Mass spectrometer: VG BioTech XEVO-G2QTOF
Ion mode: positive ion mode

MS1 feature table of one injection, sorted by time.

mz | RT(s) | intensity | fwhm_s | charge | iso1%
184.985 | 524 | 3.7e2 | 1 | - | -
249.183 | 525 | 4.8e2 | 1 | - | -
279.096 | 525 | 4.1e2 | 1 | - | -
249.187 | 525 | 4.6e2 | 1 | - | -
277.210 | 525 | 5.2e2 | 2 | - | -
315.196 | 526 | 6.3e2 | 1 | 1 | 23
249.183 | 526 | 4.7e2 | 1 | - | -
335.258 | 526 | 4.4e2 | 2 | - | -
331.166 | 526 | 4.1e2 | 5 | - | -
315.191 | 526 | 7.3e2 | 3 | - | -
468.301 | 526 | 3.9e2 | 0 | - | -
158.962 | 526 | 6.0e2 | 1 | - | -
110.021 | 527 | 4.9e2 | 2 | - | -
335.262 | 527 | 4.7e2 | 1 | - | -
458.271 | 527 | 5.0e2 | 1 | - | -
257.193 | 527 | 8.2e2 | 1 | 1 | 26
295.219 | 528 | 3.8e2 | 2 | - | -
335.258 | 528 | 5.6e2 | 1 | - | -
279.091 | 528 | 3.8e2 | 1 | - | -
337.272 | 528 | 3.3e2 | 3 | - | -
458.265 | 528 | 6.9e2 | 2 | - | -
184.985 | 529 | 4.8e2 | 5 | - | -
90.508 | 529 | 3.4e2 | 2 | - | -
295.225 | 529 | 4.7e2 | 1 | - | -
184.076 | 529 | 3.6e2 | 3 | - | -
294.209 | 530 | 4.3e2 | 2 | - | -
286.627 | 530 | 3.9e2 | 2 | - | -
452.244 | 531 | 8.7e2 | 3 | - | -
412.209 | 531 | 5.6e2 | 3 | - | -
500.309 | 532 | 3.4e2 | 2 | - | -
493.276 | 532 | 3.8e2 | 1 | - | -
158.958 | 533 | 4.1e2 | 1 | - | -
112.019 | 533 | 6.6e2 | 1 | - | -
492.264 | 533 | 5.6e2 | 1 | - | -
492.276 | 534 | 3.5e2 | 1 | - | -
275.200 | 535 | 7.0e2 | 3 | - | -
158.960 | 536 | 3.8e2 | 1 | - | -
277.219 | 536 | 3.8e2 | 1 | - | -
158.963 | 536 | 4.3e2 | 2 | - | -
277.214 | 536 | 4.3e2 | 2 | - | -
